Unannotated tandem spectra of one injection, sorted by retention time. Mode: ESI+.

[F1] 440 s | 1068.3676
1. 88.1127 (18)
2. 355.0597 (2)
3. 371.0932 (3)
4. 537.4023 (1)
5. 737.2040 (3)
6. 924.1465 (2)
7. 1008.3019 (3)
8. 1033.2485 (2)
9. 1033.2920 (20)
10. 1068.3644 (100)

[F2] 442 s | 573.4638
1. 59.0632 (26)
2. 573.4653 (100)

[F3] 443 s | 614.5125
1. 100.1105 (18)
2. 281.0217 (6)
3. 357.0709 (9)
4. 362.9312 (6)
5. 563.3362 (23)
6. 579.3679 (44)
7. 614.5151 (100)

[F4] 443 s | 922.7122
1. 143.0167 (5)
2. 329.2151 (24)
3. 391.2885 (9)
4. 515.4128 (100)
5. 532.4426 (54)
6. 922.7148 (9)

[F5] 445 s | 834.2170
1. 223.0633 (3)
2. 266.9997 (4)
3. 281.0516 (7)
4. 299.0622 (2)
5. 341.0174 (8)
6. 355.0688 (35)
7. 371.1008 (34)
8. 429.0851 (14)
9. 445.1174 (17)
10. 834.2182 (100)

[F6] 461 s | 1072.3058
1. 281.0503 (4)
2. 341.0164 (4)
3. 355.0691 (20)
4. 371.1005 (19)
5. 429.0883 (13)
6. 445.1197 (14)
7. 503.1056 (6)
8. 519.1362 (2)
9. 1037.2698 (13)
10. 1072.3057 (100)

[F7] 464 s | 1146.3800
1. 88.1136 (16)
2. 89.1194 (2)
3. 1022.1816 (3)
4. 1111.2833 (8)
5. 1111.3352 (5)
6. 1146.3802 (100)

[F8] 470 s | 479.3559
1. 88.1132 (100)
2. 89.1162 (19)
3. 377.0189 (8)

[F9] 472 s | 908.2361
1. 266.9990 (2)
2. 281.0517 (6)
3. 297.0825 (3)
4. 341.0164 (7)
5. 355.0693 (24)
6. 371.1022 (29)
7. 429.0877 (12)
8. 445.1191 (18)
9. 519.1382 (4)
10. 908.2360 (100)

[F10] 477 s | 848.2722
1. 147.0692 (1)
2. 281.0507 (6)
3. 297.0797 (2)
4. 341.0172 (8)
5. 355.0698 (37)
6. 371.0993 (33)
7. 429.0861 (17)
8. 445.1154 (21)
9. 519.1317 (5)
10. 848.2677 (100)

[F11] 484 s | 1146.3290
1. 281.0507 (3)
2. 341.0170 (3)
3. 355.0699 (16)
4. 371.1009 (15)
5. 429.0879 (13)
6. 445.1186 (11)
7. 503.1070 (4)
8. 519.1384 (2)
9. 1111.2836 (14)
10. 1146.3259 (100)

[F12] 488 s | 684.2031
1. 207.0307 (2)
2. 221.0842 (5)
3. 266.9989 (3)
4. 281.0507 (3)
5. 341.0176 (16)
6. 355.0696 (12)
7. 359.0275 (3)
8. 400.9832 (2)
9. 429.0882 (29)
10. 684.2020 (100)

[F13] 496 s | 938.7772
1. 149.0235 (14)
2. 261.1482 (6)
3. 279.1613 (9)
4. 391.2844 (100)
5. 419.3510 (23)
6. 475.4146 (30)
7. 531.4072 (6)
8. 531.4799 (9)
9. 548.5051 (59)
10. 938.7838 (16)

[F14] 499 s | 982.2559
1. 266.9972 (2)
2. 281.0504 (3)
3. 341.0166 (4)
4. 355.0695 (17)
5. 371.1022 (20)
6. 429.0872 (9)
7. 445.1172 (12)
8. 503.1093 (3)
9. 519.1363 (3)
10. 982.2555 (100)

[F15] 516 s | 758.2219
1. 221.0842 (3)
2. 281.0513 (13)
3. 299.0620 (3)
4. 341.0184 (6)
5. 355.0693 (6)
6. 359.0277 (1)
7. 415.0369 (5)
8. 429.0891 (9)
9. 503.1071 (12)
10. 758.2202 (100)

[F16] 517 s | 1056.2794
1. 281.0505 (3)
2. 297.0811 (1)
3. 341.0165 (4)
4. 355.0712 (15)
5. 371.1021 (21)
6. 429.0889 (10)
7. 445.1189 (13)
8. 503.1122 (2)
9. 519.1374 (3)
10. 1056.2762 (100)

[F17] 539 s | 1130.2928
1. 266.9974 (1)
2. 281.0506 (3)
3. 341.0204 (3)
4. 355.0701 (12)
5. 371.1018 (17)
6. 429.0882 (8)
7. 445.1205 (12)
8. 503.1092 (2)
9. 519.1417 (3)
10. 1130.2952 (100)

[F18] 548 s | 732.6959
1. 88.1123 (16)
2. 456.4854 (1)
3. 647.5613 (4)
4. 667.4254 (1)
5. 672.9225 (2)
6. 690.8330 (1)
7. 715.5438 (1)
8. 715.5841 (3)
9. 730.3011 (1)
10. 732.6985 (100)

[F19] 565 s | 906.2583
1. 221.0847 (3)
2. 281.0516 (4)
3. 295.1037 (1)
4. 341.0184 (4)
5. 355.0707 (12)
6. 415.0366 (1)
7. 429.0881 (19)
8. 503.1051 (2)
9. 889.2306 (1)
10. 906.2575 (100)

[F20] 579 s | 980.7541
1. 291.2309 (9)
2. 655.4911 (13)
3. 963.7279 (100)
4. 980.7538 (23)

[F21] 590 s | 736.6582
1. 88.1138 (29)
2. 179.0008 (9)
3. 194.9915 (5)
4. 431.2847 (13)
5. 449.2931 (21)
6. 611.2757 (5)
7. 701.5743 (61)
8. 718.5923 (10)
9. 719.5803 (58)
10. 736.6520 (100)

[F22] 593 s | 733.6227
1. 59.0619 (8)
2. 59.0712 (2)
3. 88.1139 (4)
4. 89.1183 (5)
5. 620.0430 (3)
6. 629.3111 (4)
7. 648.5622 (3)
8. 673.2697 (6)
9. 733.6196 (100)

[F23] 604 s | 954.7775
1. 291.2296 (7)
2. 629.5128 (14)
3. 655.4962 (3)
4. 847.5352 (5)
5. 865.5551 (7)
6. 907.6360 (4)
7. 937.7488 (100)
8. 954.7791 (19)

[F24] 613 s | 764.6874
1. 88.1124 (21)
2. 102.1276 (39)
3. 764.6901 (100)

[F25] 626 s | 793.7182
1. 88.1139 (13)
2. 508.4575 (2)
3. 673.3004 (7)
4. 758.6132 (10)
5. 763.5248 (8)
6. 776.5210 (10)
7. 776.6449 (8)
8. 793.7264 (100)

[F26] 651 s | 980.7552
1. 291.2313 (8)
2. 655.4922 (11)
3. 963.7291 (100)
4. 980.7521 (30)

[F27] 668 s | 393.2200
1. 71.0863 (5)
2. 149.0229 (100)
3. 150.0258 (88)
4. 151.0280 (41)
5. 167.0318 (13)
6. 168.0371 (13)
7. 169.0379 (9)
8. 280.1608 (7)
9. 281.1653 (5)
10. 393.2168 (6)

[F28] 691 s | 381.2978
1. 102.1285 (10)
2. 103.1304 (3)
3. 260.9607 (17)
4. 320.9348 (6)
5. 320.9537 (14)
6. 381.3003 (100)

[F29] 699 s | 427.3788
1. 102.1269 (31)
2. 185.1154 (23)
3. 262.9851 (87)
4. 344.9904 (100)
5. 366.9879 (22)

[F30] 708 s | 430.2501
1. 88.1129 (57)
2. 196.9619 (14)
3. 205.0917 (8)
4. 326.0402 (10)
5. 333.2950 (20)
6. 369.8862 (13)
7. 369.8957 (8)
8. 369.9440 (11)
9. 384.3167 (16)
10. 430.2549 (100)

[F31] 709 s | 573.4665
1. 59.0613 (17)
2. 182.1905 (19)
3. 388.1775 (8)
4. 413.2692 (10)
5. 511.2027 (12)
6. 512.9944 (15)
7. 513.1047 (9)
8. 555.2715 (12)
9. 556.3562 (12)
10. 573.4581 (100)

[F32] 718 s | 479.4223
1. 88.1129 (100)
2. 89.1159 (22)

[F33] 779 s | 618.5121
1. 88.1128 (30)
2. 102.1299 (1)
3. 228.2682 (13)
4. 413.2825 (23)
5. 618.5162 (100)

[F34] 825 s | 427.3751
1. 102.1276 (100)
2. 185.1190 (45)
3. 262.9832 (67)
4. 344.9843 (100)
5. 427.3807 (34)

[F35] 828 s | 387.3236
1. 80.9482 (4)
2. 196.9653 (12)
3. 239.0153 (9)
4. 266.9890 (19)
5. 304.9687 (10)
6. 327.0786 (100)
7. 341.3159 (16)
8. 387.3244 (92)

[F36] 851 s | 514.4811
1. 88.1129 (100)
2. 230.9502 (4)
3. 289.9694 (8)
4. 514.4836 (80)

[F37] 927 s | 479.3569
1. 88.1130 (100)
2. 89.1160 (22)

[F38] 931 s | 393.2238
1. 57.0749 (3)
2. 149.0232 (100)
3. 150.0255 (95)
4. 151.0277 (69)
5. 167.0345 (15)
6. 168.0372 (12)
7. 169.0379 (9)
8. 280.1602 (22)
9. 281.1662 (10)

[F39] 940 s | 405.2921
1. 88.1120 (10)
2. 149.0246 (39)
3. 164.9561 (55)
4. 259.0333 (35)
5. 302.9523 (56)
6. 344.9252 (100)

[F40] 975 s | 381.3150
1. 88.1150 (24)
2. 102.1286 (43)
3. 103.1302 (12)
4. 172.9408 (38)
5. 216.9263 (11)
6. 216.9969 (11)
7. 260.9586 (100)
8. 277.9857 (19)
9. 278.9723 (26)
10. 280.0945 (32)

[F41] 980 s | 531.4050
1. 105.0005 (9)
2. 273.1929 (3)
3. 339.0731 (3)
4. 345.2121 (10)
5. 369.1479 (3)
6. 514.2129 (1)
7. 531.4078 (100)

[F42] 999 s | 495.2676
1. 301.1399 (3)
2. 413.2663 (100)

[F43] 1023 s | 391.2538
1. 113.1328 (3)
2. 149.0231 (100)
3. 167.0337 (14)
4. 279.1589 (9)

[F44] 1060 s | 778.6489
1. 209.0105 (4)
2. 221.0485 (12)
3. 237.0421 (10)
4. 473.3295 (18)
5. 491.3407 (20)
6. 731.5845 (5)
7. 743.6230 (100)
8. 761.6341 (24)
9. 778.6605 (92)

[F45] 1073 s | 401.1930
1. 88.1139 (5)
2. 164.9248 (5)
3. 198.8976 (4)
4. 273.0913 (7)
5. 280.8571 (6)
6. 284.8581 (4)
7. 289.0669 (6)
8. 340.8672 (6)
9. 383.3304 (6)
10. 401.1955 (100)

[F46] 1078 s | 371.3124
1. 101.0618 (11)
2. 129.0616 (16)
3. 166.9532 (36)
4. 206.9916 (17)
5. 250.9544 (18)
6. 268.9758 (100)
7. 310.9568 (49)
8. 325.9964 (11)
9. 354.2111 (21)
10. 354.3248 (20)

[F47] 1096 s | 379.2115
1. 149.0237 (9)
2. 172.9464 (10)
3. 196.9432 (10)
4. 214.9530 (100)
5. 232.9668 (25)
6. 256.9604 (31)
7. 258.9598 (14)
8. 274.9739 (14)
9. 275.0138 (13)
10. 318.9530 (12)

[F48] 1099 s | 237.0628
1. 98.9756 (100)
2. 116.9684 (13)
3. 116.9847 (9)
4. 158.9954 (65)
5. 159.0321 (27)
6. 177.0080 (17)
7. 195.0357 (16)
8. 219.0199 (4)
9. 219.0563 (8)

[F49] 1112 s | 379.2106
1. 149.0224 (8)
2. 154.9339 (9)
3. 172.9413 (14)
4. 214.9536 (100)
5. 232.9640 (17)
6. 256.9619 (32)
7. 256.9967 (6)
8. 258.9394 (8)
9. 258.9583 (15)
10. 275.0093 (17)

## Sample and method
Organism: Homo sapiens
Study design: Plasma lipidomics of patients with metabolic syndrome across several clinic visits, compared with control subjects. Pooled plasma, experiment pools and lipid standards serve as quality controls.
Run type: standard
Material: lipid standards
Project: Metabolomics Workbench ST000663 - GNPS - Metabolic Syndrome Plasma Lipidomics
